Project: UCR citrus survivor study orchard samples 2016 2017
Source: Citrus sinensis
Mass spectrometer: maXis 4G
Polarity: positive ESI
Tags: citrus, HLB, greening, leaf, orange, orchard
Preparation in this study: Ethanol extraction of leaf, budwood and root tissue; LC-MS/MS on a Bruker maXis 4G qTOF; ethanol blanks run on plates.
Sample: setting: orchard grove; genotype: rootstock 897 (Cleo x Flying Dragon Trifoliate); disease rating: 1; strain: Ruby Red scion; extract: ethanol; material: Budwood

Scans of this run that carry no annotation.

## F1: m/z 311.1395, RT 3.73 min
{125.073, 3.5}|{135.043, 4.9}|{137.086, 3.5}|{141.942, 5.5}|{149.060, 11.0}|{180.034, 5.7}|{198.086, 6.8}|{199.972, 5.1}|{205.133, 5.3}|{207.071, 4.6}|{209.089, 4.8}|{211.073, 4.2}|{212.109, 6.0}|{217.054, 4.6}|{219.015, 3.8}|{221.090, 3.7}|{223.052, 4.6}|{223.087, 5.9}|{224.082, 5.5}|{228.002, 5.7}|{230.008, 6.8}|{233.099, 5.3}|{240.052, 3.8}|{241.112, 4.8}|{253.139, 4.8}|{261.094, 5.7}|{268.066, 4.0}|{274.100, 5.9}|{282.035, 5.1}|{296.132, 3.7}|{297.134, 3.7}|{302.099, 4.9}|{302.132, 19.8}|{303.164, 5.1}|{309.130, 9.9}|{311.141, 100.0}

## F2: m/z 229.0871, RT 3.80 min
{82.027, 6.4}|{114.972, 8.4}|{131.047, 6.7}|{147.042, 9.0}|{148.047, 7.6}|{153.071, 5.8}|{159.042, 8.7}|{163.940, 5.5}|{167.087, 6.7}|{173.090, 6.7}|{175.035, 11.0}|{176.973, 5.8}|{185.041, 3.5}|{186.949, 5.2}|{187.971, 4.9}|{204.964, 8.1}|{211.051, 7.0}|{212.078, 4.9}|{229.086, 100.0}

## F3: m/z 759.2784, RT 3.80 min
{140.072, 7.3}|{147.042, 5.7}|{161.057, 3.6}|{165.093, 6.6}|{167.068, 8.5}|{175.041, 16.8}|{177.053, 4.8}|{207.066, 100.0}|{208.072, 11.8}|{219.100, 14.1}|{220.105, 4.1}|{237.083, 3.9}|{271.060, 4.3}|{278.084, 4.5}|{281.083, 4.5}|{283.091, 5.8}|{294.076, 5.4}|{309.100, 5.2}|{325.138, 3.8}|{339.081, 6.4}|{351.113, 7.2}|{357.132, 5.8}|{369.114, 16.7}|{371.118, 6.4}|{381.121, 3.5}|{395.111, 3.5}|{401.116, 8.8}|{425.171, 4.1}|{443.160, 3.6}|{462.100, 4.7}|{521.165, 3.7}|{568.386, 3.5}|{594.107, 4.5}|{603.202, 3.7}|{681.214, 3.5}|{693.250, 3.8}

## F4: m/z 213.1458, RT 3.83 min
{102.014, 7.0}|{123.004, 3.9}|{125.990, 6.2}|{133.086, 4.9}|{143.998, 7.2}|{150.048, 2.7}|{150.066, 5.1}|{151.935, 3.5}|{162.005, 9.5}|{186.938, 4.5}|{188.965, 2.9}|{196.128, 12.8}|{201.183, 6.0}|{208.999, 3.7}|{213.144, 100.0}

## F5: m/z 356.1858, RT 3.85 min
{79.049, 15.6}|{93.068, 14.2}|{103.048, 13.7}|{122.037, 15.2}|{126.056, 14.2}|{135.118, 13.3}|{136.123, 22.3}|{137.064, 25.1}|{142.996, 14.7}|{147.041, 13.3}|{152.143, 23.7}|{163.043, 81.0}|{191.085, 22.3}|{194.086, 15.2}|{195.153, 16.6}|{200.047, 15.6}|{201.056, 14.7}|{205.067, 13.7}|{219.086, 14.2}|{223.076, 20.4}|{245.061, 13.3}|{254.907, 14.7}|{254.999, 12.8}|{262.065, 17.5}|{284.024, 13.7}|{290.057, 40.7}|{305.069, 15.6}|{306.083, 13.3}|{307.098, 28.0}|{309.108, 13.7}|{314.171, 12.8}|{322.082, 24.2}|{325.105, 56.4}|{337.108, 100.0}|{338.108, 19.4}|{354.092, 13.3}

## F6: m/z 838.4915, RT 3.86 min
{137.057, 3.3}|{163.041, 2.6}|{169.103, 3.0}|{181.052, 4.3}|{205.049, 4.7}|{311.185, 2.6}|{335.107, 3.6}|{342.106, 3.6}|{342.220, 2.8}|{347.210, 4.6}|{348.203, 2.9}|{355.119, 2.8}|{359.177, 4.2}|{373.128, 5.0}|{383.111, 4.0}|{389.656, 4.2}|{456.225, 3.6}|{488.895, 2.7}|{518.242, 2.8}|{541.301, 3.5}|{583.357, 3.5}|{586.338, 4.4}|{598.681, 2.7}|{600.167, 3.1}|{683.381, 3.1}|{708.343, 3.8}|{708.378, 3.1}|{726.404, 2.9}|{793.187, 2.7}|{793.405, 2.6}|{810.500, 4.2}|{811.520, 2.7}|{821.479, 5.6}|{832.852, 3.0}|{836.341, 2.9}|{838.491, 100.0}

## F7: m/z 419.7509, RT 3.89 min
{103.048, 9.0}|{139.075, 7.0}|{164.111, 11.3}|{173.060, 5.9}|{188.044, 9.3}|{210.070, 7.9}|{213.136, 10.1}|{251.053, 7.9}|{253.165, 7.6}|{262.125, 7.9}|{283.687, 5.9}|{284.131, 7.9}|{294.984, 6.5}|{297.697, 7.3}|{317.703, 12.1}|{324.898, 6.8}|{331.115, 6.2}|{334.696, 7.3}|{346.217, 43.9}|{346.676, 7.3}|{346.723, 7.0}|{347.227, 7.0}|{355.260, 7.0}|{363.200, 17.5}|{368.129, 7.0}|{371.229, 11.3}|{377.193, 9.9}|{379.669, 7.0}|{384.090, 5.9}|{384.233, 11.8}|{393.150, 6.2}|{398.673, 9.9}|{405.754, 19.2}|{406.254, 24.5}|{417.159, 13.2}|{419.750, 100.0}

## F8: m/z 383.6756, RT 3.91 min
{91.035, 3.2}|{107.048, 10.2}|{158.103, 3.3}|{165.137, 3.3}|{174.056, 3.2}|{177.102, 3.7}|{178.034, 3.3}|{181.032, 3.3}|{184.072, 5.5}|{201.062, 3.6}|{212.053, 3.2}|{214.086, 4.2}|{226.098, 4.3}|{227.108, 3.7}|{229.991, 3.2}|{235.138, 4.3}|{239.110, 6.1}|{240.052, 6.1}|{245.055, 4.2}|{278.071, 5.5}|{326.160, 4.8}|{334.195, 4.0}|{339.167, 5.0}|{353.183, 4.6}|{360.672, 5.2}|{361.177, 6.3}|{361.679, 8.9}|{368.673, 6.1}|{369.678, 9.8}|{370.199, 5.8}|{371.652, 4.2}|{374.668, 11.7}|{375.138, 3.6}|{376.178, 4.0}|{378.286, 3.6}|{383.675, 100.0}

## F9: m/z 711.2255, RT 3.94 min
{127.038, 7.2}|{137.059, 21.9}|{177.056, 15.6}|{186.035, 5.8}|{201.056, 40.0}|{234.073, 7.9}|{277.084, 9.4}|{278.059, 11.0}|{287.113, 5.8}|{290.058, 8.2}|{293.084, 6.5}|{294.083, 14.3}|{305.083, 31.3}|{307.096, 9.6}|{308.091, 6.5}|{309.112, 7.5}|{323.088, 6.8}|{325.106, 16.3}|{326.117, 11.4}|{327.105, 6.3}|{337.110, 83.1}|{338.110, 16.4}|{339.116, 10.0}|{341.103, 5.6}|{355.116, 100.0}|{356.118, 18.4}|{405.122, 14.7}|{451.108, 5.9}|{469.150, 6.1}|{487.160, 7.9}|{517.162, 19.9}|{601.831, 5.9}|{618.114, 6.5}|{622.176, 8.2}|{639.190, 7.5}|{646.764, 6.1}

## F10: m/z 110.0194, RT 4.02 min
{77.999, 26.9}|{87.005, 100.0}|{96.008, 89.4}|{97.025, 16.2}|{110.019, 23.1}

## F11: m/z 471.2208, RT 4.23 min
{123.110, 3.4}|{149.052, 2.1}|{161.063, 3.4}|{173.039, 2.8}|{177.052, 2.6}|{180.075, 4.4}|{188.943, 2.2}|{191.069, 3.7}|{202.078, 2.3}|{208.115, 3.1}|{213.093, 3.3}|{227.085, 7.2}|{228.053, 2.2}|{232.921, 2.4}|{244.027, 2.4}|{246.139, 5.2}|{250.102, 2.8}|{267.117, 19.5}|{281.064, 3.6}|{285.090, 3.4}|{303.901, 2.4}|{325.134, 2.4}|{327.081, 2.8}|{338.088, 2.6}|{340.100, 2.4}|{348.908, 2.3}|{367.197, 2.3}|{391.057, 2.3}|{413.202, 2.3}|{417.080, 2.1}|{417.145, 2.1}|{427.189, 3.0}|{428.203, 2.1}|{436.188, 2.1}|{465.108, 3.1}|{471.222, 100.0}

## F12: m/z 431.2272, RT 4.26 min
{91.053, 4.9}|{101.059, 9.8}|{111.042, 9.8}|{129.039, 5.4}|{129.054, 5.7}|{134.996, 6.2}|{147.044, 5.7}|{167.073, 5.4}|{169.088, 19.3}|{187.097, 18.5}|{227.126, 11.1}|{237.090, 6.7}|{240.030, 4.6}|{245.137, 15.4}|{252.147, 5.1}|{256.873, 5.4}|{291.176, 5.4}|{294.937, 5.1}|{304.960, 5.9}|{306.193, 5.1}|{312.126, 7.5}|{315.659, 5.9}|{332.270, 4.6}|{351.865, 6.4}|{358.098, 5.7}|{370.082, 5.1}|{373.047, 5.7}|{373.180, 20.1}|{374.188, 14.1}|{374.659, 5.9}|{376.259, 5.7}|{388.011, 4.4}|{390.160, 4.6}|{408.035, 4.9}|{429.092, 5.4}|{431.229, 100.0}

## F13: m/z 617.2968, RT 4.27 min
{163.058, 3.9}|{174.995, 5.1}|{179.077, 4.4}|{207.955, 4.2}|{239.952, 4.6}|{243.071, 4.2}|{246.923, 4.1}|{249.887, 3.9}|{266.939, 4.1}|{271.935, 4.2}|{288.067, 4.4}|{290.006, 4.7}|{312.118, 3.4}|{325.106, 3.9}|{337.103, 3.6}|{393.963, 4.6}|{395.967, 3.8}|{405.127, 3.8}|{413.969, 3.8}|{415.966, 5.2}|{436.211, 3.8}|{441.190, 4.6}|{454.232, 7.2}|{455.986, 11.1}|{476.215, 4.4}|{476.975, 3.6}|{477.999, 6.0}|{488.150, 4.9}|{539.890, 4.7}|{540.003, 8.7}|{553.034, 3.8}|{559.263, 3.8}|{567.179, 4.7}|{606.134, 4.6}|{614.278, 9.0}|{617.296, 100.0}

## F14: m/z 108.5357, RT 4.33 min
{87.003, 48.3}|{96.010, 100.0}|{97.885, 9.5}|{105.011, 10.3}

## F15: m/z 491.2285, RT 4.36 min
{95.013, 9.4}|{97.064, 10.0}|{119.088, 10.9}|{149.100, 11.9}|{161.059, 24.0}|{171.098, 11.5}|{173.094, 26.8}|{176.113, 9.1}|{191.916, 10.9}|{199.118, 9.1}|{213.126, 29.8}|{224.120, 10.9}|{231.144, 10.6}|{239.114, 10.0}|{244.102, 10.0}|{255.177, 13.7}|{281.154, 13.4}|{289.189, 15.2}|{306.903, 11.2}|{307.171, 13.7}|{309.143, 13.7}|{323.200, 9.1}|{351.189, 13.4}|{367.199, 14.9}|{369.205, 45.0}|{370.210, 10.3}|{385.209, 19.8}|{411.213, 11.2}|{413.197, 21.6}|{425.190, 14.3}|{439.768, 12.8}|{455.208, 20.1}|{471.204, 11.5}|{474.231, 10.0}|{481.555, 10.3}|{491.223, 100.0}

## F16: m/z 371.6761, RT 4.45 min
{181.063, 2.1}|{187.082, 2.3}|{212.107, 1.8}|{222.053, 2.1}|{232.091, 1.9}|{235.099, 3.1}|{238.051, 2.2}|{244.102, 2.3}|{245.967, 2.2}|{251.113, 2.1}|{252.119, 2.6}|{253.106, 3.7}|{262.131, 1.8}|{276.117, 2.4}|{301.138, 2.6}|{310.983, 2.1}|{313.662, 2.5}|{314.162, 2.5}|{326.142, 1.8}|{328.164, 6.1}|{335.661, 2.7}|{336.169, 3.3}|{340.163, 2.0}|{340.665, 3.9}|{349.661, 9.6}|{350.173, 3.3}|{353.674, 1.8}|{354.177, 2.1}|{357.683, 3.5}|{362.664, 9.4}|{363.173, 2.1}|{371.677, 100.0}

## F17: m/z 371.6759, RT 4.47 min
{122.065, 5.6}|{137.034, 9.5}|{170.068, 7.2}|{173.044, 5.8}|{186.050, 7.9}|{192.042, 4.7}|{210.150, 4.1}|{211.093, 5.4}|{235.124, 5.6}|{243.069, 3.9}|{244.070, 3.5}|{252.121, 4.3}|{255.093, 3.5}|{256.115, 4.7}|{276.085, 4.1}|{278.223, 3.9}|{282.125, 4.3}|{294.143, 4.3}|{307.667, 5.4}|{321.144, 3.9}|{327.659, 16.7}|{328.138, 5.2}|{341.165, 4.5}|{344.153, 4.1}|{350.667, 7.8}|{352.155, 6.8}|{353.093, 4.5}|{353.123, 4.3}|{354.171, 4.7}|{355.153, 4.7}|{358.177, 4.1}|{362.670, 6.4}|{369.314, 3.7}|{371.678, 100.0}

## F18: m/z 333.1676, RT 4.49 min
{105.035, 5.1}|{119.048, 5.5}|{121.096, 4.5}|{135.117, 7.5}|{149.060, 100.0}|{150.065, 5.1}|{150.180, 2.2}|{151.194, 2.4}|{153.124, 14.7}|{162.961, 2.9}|{163.037, 16.5}|{163.113, 3.7}|{164.032, 4.9}|{173.025, 2.9}|{173.133, 4.3}|{175.038, 3.5}|{189.055, 3.1}|{197.117, 4.5}|{241.095, 4.5}|{255.097, 3.9}|{271.974, 4.5}|{283.994, 3.3}|{315.108, 5.1}|{317.128, 2.7}|{331.145, 3.9}|{331.240, 6.7}

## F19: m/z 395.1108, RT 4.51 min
{86.101, 5.6}|{147.119, 3.7}|{156.032, 3.9}|{180.077, 4.4}|{184.074, 4.4}|{193.077, 4.1}|{199.086, 4.5}|{204.020, 3.4}|{214.112, 4.2}|{217.082, 3.9}|{219.078, 5.3}|{223.115, 3.1}|{227.102, 5.5}|{233.125, 5.8}|{265.130, 5.5}|{296.128, 4.7}|{297.136, 3.7}|{306.136, 5.0}|{322.159, 4.1}|{322.651, 5.3}|{325.159, 5.0}|{326.857, 3.6}|{333.688, 3.7}|{336.063, 3.4}|{337.318, 3.4}|{352.911, 5.0}|{357.108, 4.4}|{365.062, 5.1}|{365.207, 4.1}|{373.191, 4.5}|{377.319, 5.8}|{382.202, 6.6}|{383.199, 4.5}|{393.196, 3.3}|{393.293, 5.1}|{395.112, 100.0}

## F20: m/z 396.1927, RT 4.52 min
{95.084, 1.9}|{127.075, 1.8}|{172.063, 2.3}|{173.073, 2.3}|{186.024, 1.8}|{194.081, 2.0}|{199.084, 1.8}|{242.119, 1.7}|{251.093, 1.8}|{265.129, 4.4}|{297.138, 6.0}|{318.092, 1.8}|{323.117, 2.1}|{325.162, 3.5}|{325.659, 2.2}|{326.146, 1.9}|{333.663, 5.5}|{334.668, 2.3}|{339.165, 2.5}|{351.685, 1.9}|{353.142, 2.1}|{365.080, 3.5}|{366.671, 1.8}|{369.149, 1.6}|{373.004, 1.7}|{373.680, 2.4}|{374.187, 3.2}|{374.237, 1.8}|{382.185, 7.2}|{382.690, 4.1}|{387.682, 5.3}|{388.184, 7.1}|{388.216, 2.9}|{396.192, 100.0}

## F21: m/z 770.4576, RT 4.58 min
{125.032, 7.3}|{145.084, 5.5}|{177.057, 5.0}|{198.124, 5.2}|{217.133, 15.2}|{226.121, 28.4}|{227.119, 8.6}|{245.127, 5.3}|{299.176, 8.0}|{333.195, 9.2}|{339.207, 9.4}|{387.247, 5.9}|{396.222, 10.9}|{404.701, 6.7}|{409.234, 5.9}|{470.243, 12.2}|{481.325, 9.4}|{491.339, 7.2}|{503.293, 5.2}|{509.316, 10.2}|{515.212, 5.2}|{528.162, 7.2}|{583.323, 5.3}|{627.323, 5.6}|{628.408, 5.5}|{640.343, 11.6}|{641.349, 11.9}|{650.395, 5.5}|{747.416, 19.8}|{748.434, 6.2}|{753.372, 13.0}|{753.427, 100.0}|{754.435, 51.1}|{755.422, 7.7}|{758.379, 11.2}|{764.271, 5.5}

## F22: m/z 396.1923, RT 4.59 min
{121.101, 4.5}|{121.985, 4.7}|{126.094, 5.7}|{135.006, 4.5}|{141.960, 3.5}|{178.937, 3.0}|{205.071, 4.7}|{207.004, 3.0}|{213.993, 4.9}|{217.104, 5.4}|{223.078, 3.5}|{225.004, 4.9}|{225.028, 3.5}|{228.079, 5.6}|{239.023, 3.4}|{254.114, 3.0}|{254.826, 4.0}|{256.125, 4.0}|{260.135, 5.6}|{288.121, 4.0}|{290.076, 3.7}|{296.098, 4.7}|{301.099, 3.0}|{318.083, 3.9}|{322.140, 5.9}|{326.661, 5.9}|{333.668, 3.7}|{334.669, 8.8}|{364.076, 4.4}|{370.992, 4.2}|{374.930, 3.5}|{380.138, 5.1}|{382.157, 4.4}|{382.189, 12.6}|{382.693, 5.9}|{396.195, 100.0}

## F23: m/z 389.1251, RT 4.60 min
{138.889, 15.6}|{153.126, 8.1}|{165.055, 8.1}|{212.027, 8.1}|{217.050, 5.9}|{241.047, 5.9}|{244.039, 5.6}|{299.148, 7.4}|{309.183, 9.3}|{310.081, 8.9}|{313.078, 8.9}|{324.894, 6.7}|{328.097, 6.3}|{331.059, 6.3}|{341.069, 7.0}|{347.930, 6.3}|{355.048, 8.5}|{359.078, 47.4}|{360.082, 4.8}|{364.993, 5.9}|{369.888, 5.2}|{374.085, 7.0}|{386.025, 10.4}|{387.132, 5.6}|{389.125, 100.0}

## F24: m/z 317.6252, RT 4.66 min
{93.071, 12.9}|{97.989, 9.8}|{109.103, 18.3}|{111.036, 10.8}|{145.067, 9.5}|{149.059, 16.6}|{164.056, 10.5}|{173.098, 11.9}|{179.074, 10.5}|{181.088, 11.5}|{209.063, 10.5}|{213.027, 9.5}|{214.088, 10.5}|{216.095, 16.9}|{226.082, 9.8}|{229.102, 25.8}|{229.749, 12.2}|{231.093, 9.8}|{233.104, 13.9}|{234.099, 9.5}|{235.025, 9.5}|{238.102, 21.4}|{241.118, 14.2}|{243.059, 10.8}|{243.098, 16.3}|{252.098, 26.4}|{265.087, 16.3}|{269.153, 10.8}|{274.311, 10.2}|{283.010, 14.2}|{283.075, 18.0}|{283.101, 100.0}|{295.106, 11.5}|{297.122, 22.7}|{303.134, 10.8}|{309.108, 13.9}

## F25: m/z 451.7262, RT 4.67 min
{190.018, 1.6}|{196.092, 2.2}|{214.098, 1.8}|{219.074, 1.7}|{221.092, 1.7}|{223.108, 1.7}|{250.102, 1.7}|{252.118, 3.1}|{257.128, 2.1}|{259.122, 1.7}|{287.138, 3.2}|{293.063, 1.6}|{293.087, 2.2}|{296.133, 1.7}|{306.138, 1.6}|{314.668, 1.8}|{318.654, 1.6}|{322.192, 2.2}|{330.140, 1.7}|{331.650, 2.5}|{337.169, 1.7}|{343.651, 2.0}|{345.665, 6.6}|{346.170, 3.6}|{347.144, 1.8}|{350.665, 1.7}|{352.674, 2.1}|{359.173, 2.6}|{366.174, 2.1}|{381.170, 1.7}|{385.145, 2.5}|{398.687, 2.3}|{437.176, 3.2}|{437.736, 2.7}|{442.725, 3.6}|{451.726, 100.0}

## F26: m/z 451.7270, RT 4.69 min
{195.109, 1.8}|{211.090, 1.8}|{226.286, 2.1}|{257.114, 2.5}|{273.144, 2.0}|{280.127, 2.4}|{283.148, 2.0}|{293.141, 2.1}|{307.151, 2.6}|{315.146, 2.6}|{319.155, 1.9}|{327.158, 2.7}|{333.678, 2.1}|{345.158, 1.8}|{350.161, 2.2}|{351.659, 1.8}|{354.169, 2.3}|{355.129, 1.9}|{356.661, 2.1}|{357.180, 2.3}|{359.669, 2.1}|{366.181, 2.1}|{369.174, 1.9}|{380.192, 1.8}|{389.191, 1.9}|{403.209, 1.9}|{412.700, 2.1}|{415.690, 2.4}|{416.207, 2.8}|{424.160, 2.1}|{426.159, 1.9}|{426.691, 2.3}|{429.239, 2.1}|{437.726, 3.9}|{445.978, 1.9}|{451.729, 100.0}

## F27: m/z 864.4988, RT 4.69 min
{169.098, 10.3}|{195.112, 7.8}|{217.134, 11.8}|{240.136, 21.2}|{245.126, 16.2}|{266.152, 17.9}|{309.189, 9.5}|{337.186, 31.5}|{338.192, 6.7}|{339.196, 5.6}|{353.225, 9.4}|{422.264, 9.0}|{424.266, 6.4}|{450.274, 10.5}|{451.729, 13.1}|{494.315, 5.3}|{521.307, 20.7}|{522.311, 6.4}|{523.334, 7.9}|{553.319, 8.1}|{581.317, 6.8}|{583.314, 6.0}|{592.383, 7.6}|{620.378, 26.1}|{621.380, 7.3}|{695.387, 5.7}|{765.428, 17.5}|{766.452, 7.4}|{802.411, 8.9}|{803.426, 8.9}|{818.326, 6.3}|{818.383, 25.0}|{819.369, 6.0}|{819.423, 8.4}|{836.498, 5.3}|{864.498, 100.0}

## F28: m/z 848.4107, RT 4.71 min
{125.073, 2.8}|{137.060, 2.4}|{218.136, 1.7}|{256.145, 2.0}|{293.156, 2.0}|{298.201, 1.8}|{322.088, 2.5}|{337.101, 6.3}|{355.129, 1.8}|{359.096, 1.8}|{409.171, 2.1}|{409.693, 3.6}|{410.195, 2.3}|{416.183, 2.2}|{432.211, 1.7}|{432.666, 2.7}|{529.271, 1.8}|{664.349, 1.8}|{689.366, 2.7}|{707.380, 2.5}|{721.312, 2.4}|{756.401, 2.4}|{797.169, 1.9}|{799.433, 1.9}|{802.398, 4.7}|{803.348, 2.4}|{803.416, 3.7}|{818.386, 3.7}|{820.413, 5.7}|{821.413, 2.7}|{824.389, 2.4}|{825.377, 2.1}|{826.397, 1.9}|{827.434, 6.5}|{828.441, 3.8}|{848.407, 100.0}

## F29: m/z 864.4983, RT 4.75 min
{126.060, 7.6}|{169.097, 6.3}|{199.037, 5.5}|{213.153, 5.5}|{240.137, 25.5}|{241.136, 6.9}|{245.129, 19.7}|{246.133, 5.7}|{266.151, 16.1}|{267.154, 6.5}|{337.186, 42.0}|{351.143, 4.9}|{353.215, 8.5}|{409.706, 5.5}|{422.276, 13.7}|{450.270, 13.0}|{451.275, 9.1}|{493.312, 16.6}|{507.297, 5.4}|{511.264, 5.3}|{521.304, 26.6}|{522.316, 14.2}|{581.313, 7.0}|{582.321, 5.4}|{620.373, 35.7}|{621.374, 12.4}|{694.408, 11.6}|{695.394, 7.0}|{765.427, 13.8}|{767.443, 8.4}|{802.394, 6.4}|{802.456, 5.8}|{818.384, 18.5}|{819.409, 5.7}|{836.497, 8.8}|{864.498, 100.0}

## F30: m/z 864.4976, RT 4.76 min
{127.038, 3.4}|{141.106, 3.6}|{169.101, 5.8}|{173.109, 3.2}|{195.113, 7.6}|{205.049, 5.3}|{212.143, 5.3}|{217.134, 8.4}|{240.136, 10.0}|{241.139, 3.3}|{245.143, 3.3}|{266.149, 10.0}|{283.186, 3.6}|{284.976, 3.3}|{309.194, 7.9}|{325.215, 4.4}|{337.188, 20.5}|{338.199, 5.3}|{413.221, 3.4}|{422.287, 6.6}|{450.267, 14.0}|{493.317, 3.8}|{521.307, 14.8}|{581.307, 8.9}|{620.387, 29.8}|{621.371, 8.5}|{628.055, 3.5}|{694.378, 3.5}|{695.401, 3.4}|{737.430, 3.9}|{765.413, 5.4}|{765.452, 5.6}|{766.433, 3.4}|{767.435, 4.6}|{818.405, 4.6}|{864.503, 100.0}
